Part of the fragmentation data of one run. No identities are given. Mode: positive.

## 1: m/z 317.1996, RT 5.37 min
peak_mz=81.0336, intensity=5
peak_mz=84.9262, intensity=29
peak_mz=93.0373, intensity=8
peak_mz=95.0529, intensity=5
peak_mz=102.9399, intensity=8
peak_mz=105.0400, intensity=20
peak_mz=107.0547, intensity=9
peak_mz=121.0713, intensity=6
peak_mz=131.0590, intensity=8
peak_mz=133.0760, intensity=10
peak_mz=137.0713, intensity=6
peak_mz=143.0585, intensity=8
peak_mz=157.0778, intensity=6
peak_mz=159.0934, intensity=5
peak_mz=162.9502, intensity=100
peak_mz=163.9543, intensity=6
peak_mz=173.0740, intensity=5
peak_mz=177.0699, intensity=5
peak_mz=180.9622, intensity=59
peak_mz=183.0968, intensity=5
peak_mz=198.9746, intensity=29
peak_mz=240.9696, intensity=7

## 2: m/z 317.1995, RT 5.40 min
peak_mz=84.9263, intensity=35
peak_mz=107.0548, intensity=7
peak_mz=119.0570, intensity=12
peak_mz=133.0726, intensity=7
peak_mz=145.0783, intensity=4
peak_mz=157.0756, intensity=8
peak_mz=159.0856, intensity=3
peak_mz=161.0735, intensity=6
peak_mz=162.9499, intensity=100
peak_mz=163.9538, intensity=4
peak_mz=170.0833, intensity=4
peak_mz=171.0911, intensity=6
peak_mz=175.0513, intensity=3
peak_mz=175.0870, intensity=4
peak_mz=177.0684, intensity=6
peak_mz=180.9629, intensity=76
peak_mz=198.0825, intensity=4
peak_mz=198.9750, intensity=19
peak_mz=211.1317, intensity=4
peak_mz=223.1319, intensity=5
peak_mz=240.9687, intensity=12
peak_mz=299.1825, intensity=8

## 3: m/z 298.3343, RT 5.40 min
peak_mz=84.9263, intensity=1
peak_mz=145.0796, intensity=1
peak_mz=156.1508, intensity=1
peak_mz=158.1662, intensity=13
peak_mz=158.9016, intensity=1
peak_mz=159.0922, intensity=1
peak_mz=159.1693, intensity=1
peak_mz=162.9500, intensity=3
peak_mz=180.9635, intensity=3
peak_mz=184.1845, intensity=2
peak_mz=186.2002, intensity=15
peak_mz=187.2012, intensity=1
peak_mz=198.9737, intensity=1
peak_mz=200.9472, intensity=1
peak_mz=236.9614, intensity=1
peak_mz=250.9248, intensity=1
peak_mz=298.3335, intensity=100

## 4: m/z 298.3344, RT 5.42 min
peak_mz=71.0490, intensity=1
peak_mz=156.1499, intensity=1
peak_mz=158.1665, intensity=14
peak_mz=159.1705, intensity=1
peak_mz=162.9513, intensity=2
peak_mz=180.9622, intensity=1
peak_mz=184.1834, intensity=1
peak_mz=186.2011, intensity=16
peak_mz=187.2053, intensity=2
peak_mz=298.3345, intensity=100

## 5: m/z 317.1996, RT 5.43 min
peak_mz=84.9255, intensity=37
peak_mz=91.0210, intensity=4
peak_mz=102.9395, intensity=6
peak_mz=105.0394, intensity=10
peak_mz=107.0564, intensity=6
peak_mz=119.0568, intensity=4
peak_mz=121.0720, intensity=5
peak_mz=131.0587, intensity=5
peak_mz=133.0741, intensity=7
peak_mz=134.0763, intensity=4
peak_mz=135.0899, intensity=5
peak_mz=143.0600, intensity=3
peak_mz=152.9642, intensity=4
peak_mz=161.0709, intensity=6
peak_mz=162.9505, intensity=100
peak_mz=163.0508, intensity=4
peak_mz=171.0937, intensity=8
peak_mz=180.9621, intensity=63
peak_mz=182.0883, intensity=4
peak_mz=198.9736, intensity=13
peak_mz=225.1455, intensity=4
peak_mz=240.9714, intensity=6

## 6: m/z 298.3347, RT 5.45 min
peak_mz=84.9259, intensity=1
peak_mz=101.9180, intensity=1
peak_mz=102.9404, intensity=1
peak_mz=112.9608, intensity=1
peak_mz=119.0542, intensity=1
peak_mz=134.9501, intensity=1
peak_mz=145.0745, intensity=1
peak_mz=156.1495, intensity=3
peak_mz=158.1661, intensity=14
peak_mz=159.1679, intensity=2
peak_mz=162.9505, intensity=5
peak_mz=172.9769, intensity=1
peak_mz=180.9617, intensity=4
peak_mz=183.0137, intensity=1
peak_mz=184.1821, intensity=2
peak_mz=186.2008, intensity=17
peak_mz=187.2032, intensity=2
peak_mz=203.1209, intensity=1
peak_mz=220.9832, intensity=1
peak_mz=236.9671, intensity=1
peak_mz=254.2650, intensity=1
peak_mz=298.3348, intensity=100

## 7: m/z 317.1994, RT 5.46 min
peak_mz=84.9254, intensity=29
peak_mz=102.9376, intensity=11
peak_mz=105.0404, intensity=7
peak_mz=119.0571, intensity=10
peak_mz=121.0381, intensity=6
peak_mz=133.0744, intensity=12
peak_mz=143.0592, intensity=10
peak_mz=144.0644, intensity=10
peak_mz=147.0910, intensity=6
peak_mz=157.0787, intensity=6
peak_mz=161.0727, intensity=13
peak_mz=162.9508, intensity=100
peak_mz=163.9549, intensity=11
peak_mz=173.0697, intensity=8
peak_mz=173.1091, intensity=6
peak_mz=180.9615, intensity=96
peak_mz=183.0926, intensity=9
peak_mz=185.1089, intensity=7
peak_mz=189.1086, intensity=6
peak_mz=197.1117, intensity=8
peak_mz=198.9719, intensity=13
peak_mz=240.9713, intensity=20

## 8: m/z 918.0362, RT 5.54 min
peak_mz=96.9952, intensity=38
peak_mz=101.0283, intensity=22
peak_mz=129.0291, intensity=9
peak_mz=131.0063, intensity=15
peak_mz=155.0819, intensity=12
peak_mz=157.0250, intensity=100
peak_mz=158.0280, intensity=10
peak_mz=185.0222, intensity=79
peak_mz=199.0445, intensity=15
peak_mz=203.0680, intensity=9
peak_mz=223.1500, intensity=27
peak_mz=249.0791, intensity=69
peak_mz=249.1709, intensity=20
peak_mz=301.1279, intensity=32
peak_mz=323.1390, intensity=11
peak_mz=359.2442, intensity=9
peak_mz=391.2757, intensity=12
peak_mz=431.2459, intensity=9
peak_mz=577.3458, intensity=13
peak_mz=627.4008, intensity=9
peak_mz=645.4069, intensity=14
peak_mz=889.0051, intensity=10

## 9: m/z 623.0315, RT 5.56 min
peak_mz=289.9289, intensity=4
peak_mz=331.9424, intensity=8
peak_mz=351.9486, intensity=8
peak_mz=353.9442, intensity=4
peak_mz=393.9626, intensity=17
peak_mz=413.9697, intensity=11
peak_mz=415.9666, intensity=10
peak_mz=455.9828, intensity=14
peak_mz=457.9767, intensity=5
peak_mz=475.9898, intensity=17
peak_mz=477.9855, intensity=34
peak_mz=540.0043, intensity=87
peak_mz=541.0066, intensity=10
peak_mz=558.0150, intensity=29
peak_mz=559.0183, intensity=4
peak_mz=623.0312, intensity=100

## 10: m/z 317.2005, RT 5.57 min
peak_mz=84.9259, intensity=37
peak_mz=91.0209, intensity=5
peak_mz=93.0372, intensity=5
peak_mz=105.0390, intensity=7
peak_mz=119.0560, intensity=12
peak_mz=121.0749, intensity=5
peak_mz=134.9499, intensity=6
peak_mz=143.0593, intensity=5
peak_mz=145.0731, intensity=8
peak_mz=147.0541, intensity=6
peak_mz=147.0935, intensity=7
peak_mz=149.0735, intensity=5
peak_mz=159.0941, intensity=5
peak_mz=161.0715, intensity=5
peak_mz=162.9498, intensity=100
peak_mz=163.9521, intensity=6
peak_mz=171.0976, intensity=5
peak_mz=180.9623, intensity=61
peak_mz=187.1269, intensity=8
peak_mz=197.1133, intensity=7
peak_mz=198.9742, intensity=20
peak_mz=240.9709, intensity=10

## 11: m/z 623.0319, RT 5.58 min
peak_mz=289.9298, intensity=5
peak_mz=290.9140, intensity=4
peak_mz=331.9442, intensity=10
peak_mz=333.9367, intensity=4
peak_mz=351.9505, intensity=8
peak_mz=353.9467, intensity=4
peak_mz=373.9553, intensity=4
peak_mz=393.9630, intensity=18
peak_mz=413.9693, intensity=12
peak_mz=415.9667, intensity=12
peak_mz=455.9827, intensity=18
peak_mz=457.9785, intensity=6
peak_mz=475.9887, intensity=19
peak_mz=477.9854, intensity=32
peak_mz=478.9813, intensity=4
peak_mz=540.0047, intensity=86
peak_mz=541.0067, intensity=12
peak_mz=558.0161, intensity=25
peak_mz=623.0319, intensity=100

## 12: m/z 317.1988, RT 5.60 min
peak_mz=84.9252, intensity=32
peak_mz=91.0209, intensity=6
peak_mz=107.0556, intensity=6
peak_mz=119.0545, intensity=13
peak_mz=131.0601, intensity=7
peak_mz=133.0738, intensity=13
peak_mz=145.0777, intensity=11
peak_mz=149.0716, intensity=6
peak_mz=157.0736, intensity=5
peak_mz=159.0933, intensity=14
peak_mz=161.0737, intensity=9
peak_mz=161.1057, intensity=5
peak_mz=162.9503, intensity=100
peak_mz=173.1082, intensity=6
peak_mz=175.0885, intensity=10
peak_mz=177.0714, intensity=6
peak_mz=180.9636, intensity=62
peak_mz=198.9748, intensity=32
peak_mz=199.0965, intensity=5
peak_mz=199.1295, intensity=8
peak_mz=240.9671, intensity=5
peak_mz=273.0878, intensity=5

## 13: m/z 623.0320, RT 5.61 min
peak_mz=269.9228, intensity=5
peak_mz=289.9296, intensity=5
peak_mz=291.9275, intensity=4
peak_mz=329.9462, intensity=4
peak_mz=331.9430, intensity=11
peak_mz=351.9528, intensity=9
peak_mz=353.9477, intensity=4
peak_mz=393.9643, intensity=20
peak_mz=395.9593, intensity=4
peak_mz=413.9715, intensity=13
peak_mz=415.9674, intensity=13
peak_mz=455.9826, intensity=17
peak_mz=457.9780, intensity=6
peak_mz=475.9901, intensity=18
peak_mz=477.9852, intensity=35
peak_mz=478.9846, intensity=5
peak_mz=540.0043, intensity=91
peak_mz=541.0069, intensity=10
peak_mz=558.0159, intensity=28
peak_mz=623.0321, intensity=100

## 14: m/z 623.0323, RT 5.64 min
peak_mz=289.9303, intensity=6
peak_mz=329.9479, intensity=4
peak_mz=331.9427, intensity=9
peak_mz=351.9501, intensity=6
peak_mz=353.9451, intensity=4
peak_mz=393.9637, intensity=18
peak_mz=395.9586, intensity=4
peak_mz=413.9692, intensity=14
peak_mz=415.9669, intensity=12
peak_mz=455.9837, intensity=18
peak_mz=457.9803, intensity=4
peak_mz=475.9901, intensity=17
peak_mz=477.9839, intensity=33
peak_mz=478.9848, intensity=4
peak_mz=540.0045, intensity=89
peak_mz=541.0063, intensity=10
peak_mz=558.0151, intensity=28
peak_mz=623.0323, intensity=100

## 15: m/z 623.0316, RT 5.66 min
peak_mz=269.9212, intensity=4
peak_mz=289.9313, intensity=5
peak_mz=290.9144, intensity=4
peak_mz=291.9260, intensity=4
peak_mz=331.9425, intensity=10
peak_mz=351.9502, intensity=7
peak_mz=353.9473, intensity=4
peak_mz=393.9624, intensity=18
peak_mz=395.9596, intensity=4
peak_mz=413.9705, intensity=13
peak_mz=415.9665, intensity=10
peak_mz=455.9825, intensity=18
peak_mz=457.9779, intensity=5
peak_mz=475.9892, intensity=19
peak_mz=477.9846, intensity=31
peak_mz=478.9821, intensity=4
peak_mz=540.0048, intensity=90
peak_mz=541.0076, intensity=9
peak_mz=558.0152, intensity=30
peak_mz=623.0322, intensity=100

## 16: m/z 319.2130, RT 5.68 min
peak_mz=84.9254, intensity=39
peak_mz=105.0367, intensity=8
peak_mz=107.0558, intensity=7
peak_mz=109.0698, intensity=6
peak_mz=133.0773, intensity=9
peak_mz=142.0511, intensity=6
peak_mz=145.0757, intensity=7
peak_mz=147.0898, intensity=6
peak_mz=151.0883, intensity=7
peak_mz=157.0765, intensity=7
peak_mz=159.0917, intensity=11
peak_mz=161.0723, intensity=7
peak_mz=162.9503, intensity=100
peak_mz=163.0862, intensity=6
peak_mz=163.9528, intensity=6
peak_mz=173.0746, intensity=10
peak_mz=180.9630, intensity=100
peak_mz=181.9670, intensity=7
peak_mz=185.1099, intensity=6
peak_mz=198.9756, intensity=22
peak_mz=206.9124, intensity=7
peak_mz=319.2101, intensity=6

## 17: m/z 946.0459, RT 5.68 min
peak_mz=96.9965, intensity=52
peak_mz=111.0136, intensity=14
peak_mz=116.9882, intensity=16
peak_mz=129.0265, intensity=10
peak_mz=155.0833, intensity=7
peak_mz=157.0254, intensity=78
peak_mz=158.0290, intensity=9
peak_mz=161.0535, intensity=8
peak_mz=185.0231, intensity=100
peak_mz=199.0360, intensity=14
peak_mz=223.1519, intensity=16
peak_mz=235.0684, intensity=7
peak_mz=249.0796, intensity=64
peak_mz=249.1675, intensity=10
peak_mz=250.0831, intensity=12
peak_mz=291.1462, intensity=7
peak_mz=307.2141, intensity=7
peak_mz=315.2253, intensity=7
peak_mz=331.1407, intensity=8
peak_mz=357.1952, intensity=7
peak_mz=663.4412, intensity=8
peak_mz=681.4592, intensity=7

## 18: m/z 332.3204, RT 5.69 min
peak_mz=91.0214, intensity=82
peak_mz=92.0245, intensity=6
peak_mz=136.9498, intensity=4
peak_mz=215.9694, intensity=4
peak_mz=240.2515, intensity=100
peak_mz=241.2558, intensity=9
peak_mz=332.3192, intensity=74

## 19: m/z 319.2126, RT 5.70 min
peak_mz=81.0360, intensity=7
peak_mz=84.9252, intensity=52
peak_mz=95.0532, intensity=4
peak_mz=105.0395, intensity=10
peak_mz=107.0526, intensity=6
peak_mz=119.0547, intensity=7
peak_mz=133.0714, intensity=9
peak_mz=143.0613, intensity=5
peak_mz=145.0758, intensity=11
peak_mz=147.0926, intensity=5
peak_mz=152.9630, intensity=5
peak_mz=157.0744, intensity=6
peak_mz=159.0898, intensity=5
peak_mz=161.0699, intensity=9
peak_mz=162.9502, intensity=100
peak_mz=164.9440, intensity=7
peak_mz=180.9623, intensity=93
peak_mz=183.0934, intensity=5
peak_mz=198.9743, intensity=15
peak_mz=225.1422, intensity=5
peak_mz=240.9725, intensity=7
peak_mz=319.2145, intensity=5

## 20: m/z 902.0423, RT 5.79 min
peak_mz=96.9968, intensity=45
peak_mz=101.0277, intensity=9
peak_mz=131.0083, intensity=14
peak_mz=147.0885, intensity=7
peak_mz=155.0817, intensity=17
peak_mz=157.0248, intensity=100
peak_mz=185.0235, intensity=64
peak_mz=186.0278, intensity=7
peak_mz=199.0410, intensity=8
peak_mz=203.0726, intensity=8
peak_mz=223.1496, intensity=22
peak_mz=231.1576, intensity=7
peak_mz=247.1550, intensity=8
peak_mz=249.0812, intensity=65
peak_mz=249.1687, intensity=30
peak_mz=273.1686, intensity=9
peak_mz=275.1838, intensity=7
peak_mz=299.2186, intensity=8
peak_mz=441.3229, intensity=7
peak_mz=463.2678, intensity=8
peak_mz=627.3956, intensity=10
peak_mz=699.4680, intensity=10

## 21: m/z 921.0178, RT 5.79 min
peak_mz=96.9960, intensity=32
peak_mz=99.0127, intensity=11
peak_mz=101.0280, intensity=23
peak_mz=109.0710, intensity=10
peak_mz=116.9873, intensity=11
peak_mz=143.0437, intensity=8
peak_mz=157.0253, intensity=86
peak_mz=161.0576, intensity=14
peak_mz=163.0867, intensity=9
peak_mz=183.1149, intensity=11
peak_mz=185.0228, intensity=55
peak_mz=186.0287, intensity=9
peak_mz=199.0440, intensity=9
peak_mz=223.1482, intensity=10
peak_mz=249.0811, intensity=55
peak_mz=249.1698, intensity=24
peak_mz=359.2460, intensity=8
peak_mz=447.2335, intensity=9
peak_mz=737.4335, intensity=10
peak_mz=897.4941, intensity=10
peak_mz=898.5084, intensity=12
peak_mz=921.0180, intensity=100

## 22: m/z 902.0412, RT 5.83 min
peak_mz=68.9968, intensity=8
peak_mz=96.9965, intensity=32
peak_mz=101.0283, intensity=10
peak_mz=116.9891, intensity=8
peak_mz=131.0071, intensity=10
peak_mz=155.0827, intensity=24
peak_mz=157.0254, intensity=100
peak_mz=161.0563, intensity=7
peak_mz=185.0238, intensity=79
peak_mz=187.1279, intensity=8
peak_mz=199.0392, intensity=15
peak_mz=205.1372, intensity=9
peak_mz=223.1511, intensity=33
peak_mz=249.0810, intensity=61
peak_mz=249.1687, intensity=24
peak_mz=250.0823, intensity=10
peak_mz=323.2268, intensity=7
peak_mz=359.2489, intensity=11
peak_mz=577.3463, intensity=8
peak_mz=631.4214, intensity=9
peak_mz=681.4595, intensity=11
peak_mz=699.4710, intensity=11

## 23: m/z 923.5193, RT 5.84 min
peak_mz=96.9965, intensity=20
peak_mz=101.0275, intensity=16
peak_mz=157.0258, intensity=30
peak_mz=158.0269, intensity=8
peak_mz=161.0591, intensity=8
peak_mz=183.1131, intensity=7
peak_mz=185.0228, intensity=11
peak_mz=199.0431, intensity=7
peak_mz=249.0779, intensity=6
peak_mz=337.1584, intensity=7
peak_mz=447.2285, intensity=8
peak_mz=737.4164, intensity=13
peak_mz=748.9375, intensity=6
peak_mz=787.9603, intensity=7
peak_mz=880.5033, intensity=6
peak_mz=897.4937, intensity=16
peak_mz=898.5064, intensity=9
peak_mz=920.5159, intensity=80
peak_mz=921.0127, intensity=100
peak_mz=921.5130, intensity=49
peak_mz=922.0124, intensity=30
peak_mz=923.5192, intensity=70

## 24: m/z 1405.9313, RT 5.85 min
peak_mz=123.0525, intensity=16
peak_mz=129.0269, intensity=27
peak_mz=183.1175, intensity=23
peak_mz=219.1560, intensity=14
peak_mz=223.1522, intensity=100
peak_mz=251.1870, intensity=13
peak_mz=263.1860, intensity=65
peak_mz=264.1898, intensity=15
peak_mz=267.2172, intensity=26
peak_mz=269.1232, intensity=18
peak_mz=289.2043, intensity=14
peak_mz=293.2335, intensity=14
peak_mz=307.2129, intensity=14
peak_mz=313.2291, intensity=14
peak_mz=321.2310, intensity=16
peak_mz=373.2666, intensity=15
peak_mz=377.2988, intensity=13
peak_mz=405.2570, intensity=16
peak_mz=405.2900, intensity=14
peak_mz=569.3848, intensity=25
peak_mz=587.3883, intensity=14
peak_mz=619.4191, intensity=27

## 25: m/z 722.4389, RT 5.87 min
peak_mz=125.0652, intensity=12
peak_mz=149.1075, intensity=13
peak_mz=183.1165, intensity=39
peak_mz=223.1490, intensity=12
peak_mz=256.1358, intensity=22
peak_mz=267.2187, intensity=19
peak_mz=275.1425, intensity=16
peak_mz=282.1509, intensity=32
peak_mz=290.1701, intensity=32
peak_mz=316.1857, intensity=15
peak_mz=329.1525, intensity=9
peak_mz=337.1576, intensity=12
peak_mz=351.1728, intensity=12
peak_mz=363.7008, intensity=10
peak_mz=369.1891, intensity=24
peak_mz=397.1446, intensity=16
peak_mz=413.2145, intensity=16
peak_mz=433.2343, intensity=12
peak_mz=644.0090, intensity=14
peak_mz=668.4141, intensity=9
peak_mz=713.4361, intensity=16
peak_mz=722.4359, intensity=100

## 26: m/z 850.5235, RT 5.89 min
peak_mz=96.9961, intensity=22
peak_mz=101.0280, intensity=72
peak_mz=123.0516, intensity=28
peak_mz=129.0284, intensity=32
peak_mz=155.0833, intensity=58
peak_mz=161.0569, intensity=30
peak_mz=163.0883, intensity=22
peak_mz=169.0253, intensity=40
peak_mz=183.1165, intensity=72
peak_mz=211.0400, intensity=29
peak_mz=215.1434, intensity=23
peak_mz=223.1524, intensity=100
peak_mz=249.1694, intensity=83
peak_mz=250.1731, intensity=26
peak_mz=263.1507, intensity=21
peak_mz=281.1988, intensity=22
peak_mz=305.2380, intensity=26
peak_mz=341.2344, intensity=24
peak_mz=359.2502, intensity=46
peak_mz=595.3652, intensity=26
peak_mz=613.4034, intensity=35
peak_mz=614.4189, intensity=21

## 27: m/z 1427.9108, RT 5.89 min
peak_mz=133.0784, intensity=3
peak_mz=509.2733, intensity=3
peak_mz=711.4539, intensity=3
peak_mz=854.5381, intensity=3
peak_mz=1225.7900, intensity=4
peak_mz=1313.8467, intensity=4
peak_mz=1409.9031, intensity=15
peak_mz=1410.9078, intensity=9
peak_mz=1411.8862, intensity=8
peak_mz=1412.9252, intensity=4
peak_mz=1425.8835, intensity=5
peak_mz=1427.9126, intensity=100

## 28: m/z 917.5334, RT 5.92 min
peak_mz=96.9969, intensity=41
peak_mz=101.0276, intensity=15
peak_mz=116.9894, intensity=12
peak_mz=129.0270, intensity=20
peak_mz=131.0069, intensity=11
peak_mz=143.0446, intensity=12
peak_mz=147.0913, intensity=13
peak_mz=157.0252, intensity=100
peak_mz=158.0264, intensity=9
peak_mz=161.0562, intensity=22
peak_mz=169.0285, intensity=11
peak_mz=183.1171, intensity=10
peak_mz=185.0242, intensity=75
peak_mz=199.0414, intensity=12
peak_mz=223.1514, intensity=27
peak_mz=231.1529, intensity=9
peak_mz=249.0804, intensity=45
peak_mz=249.1684, intensity=16
peak_mz=250.0802, intensity=10
peak_mz=341.2395, intensity=12
peak_mz=595.3610, intensity=10
peak_mz=627.3958, intensity=9

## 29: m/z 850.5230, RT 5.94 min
peak_mz=95.0163, intensity=17
peak_mz=101.0280, intensity=23
peak_mz=123.0526, intensity=26
peak_mz=145.0763, intensity=16
peak_mz=155.0819, intensity=24
peak_mz=159.0926, intensity=16
peak_mz=161.0558, intensity=23
peak_mz=183.1163, intensity=53
peak_mz=211.0406, intensity=26
peak_mz=223.1511, intensity=100
peak_mz=224.1569, intensity=16
peak_mz=249.1688, intensity=68
peak_mz=250.1720, intensity=16
peak_mz=293.1980, intensity=25
peak_mz=315.2214, intensity=20
peak_mz=341.2341, intensity=21
peak_mz=359.2505, intensity=23
peak_mz=563.3770, intensity=24
peak_mz=581.3801, intensity=16
peak_mz=595.3904, intensity=20
peak_mz=631.4293, intensity=30
peak_mz=663.4483, intensity=19

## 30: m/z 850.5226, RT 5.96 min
peak_mz=101.0286, intensity=62
peak_mz=123.0528, intensity=48
peak_mz=155.0825, intensity=43
peak_mz=161.0588, intensity=26
peak_mz=169.0265, intensity=19
peak_mz=181.0998, intensity=27
peak_mz=183.1161, intensity=64
peak_mz=187.1272, intensity=30
peak_mz=213.1441, intensity=20
peak_mz=223.1511, intensity=100
peak_mz=231.1552, intensity=22
peak_mz=249.1690, intensity=91
peak_mz=263.1833, intensity=22
peak_mz=293.1987, intensity=19
peak_mz=337.2663, intensity=19
peak_mz=341.2374, intensity=21
peak_mz=359.2482, intensity=40
peak_mz=563.3731, intensity=21
peak_mz=595.3622, intensity=20
peak_mz=595.3943, intensity=21
peak_mz=613.4056, intensity=27
peak_mz=631.4204, intensity=31

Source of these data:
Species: Cyanobacteria
Acquired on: maXis
Method: C18 reversed phase, ESI, maXis Q-TOF
Project: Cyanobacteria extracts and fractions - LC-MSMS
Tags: Cyanobacteria
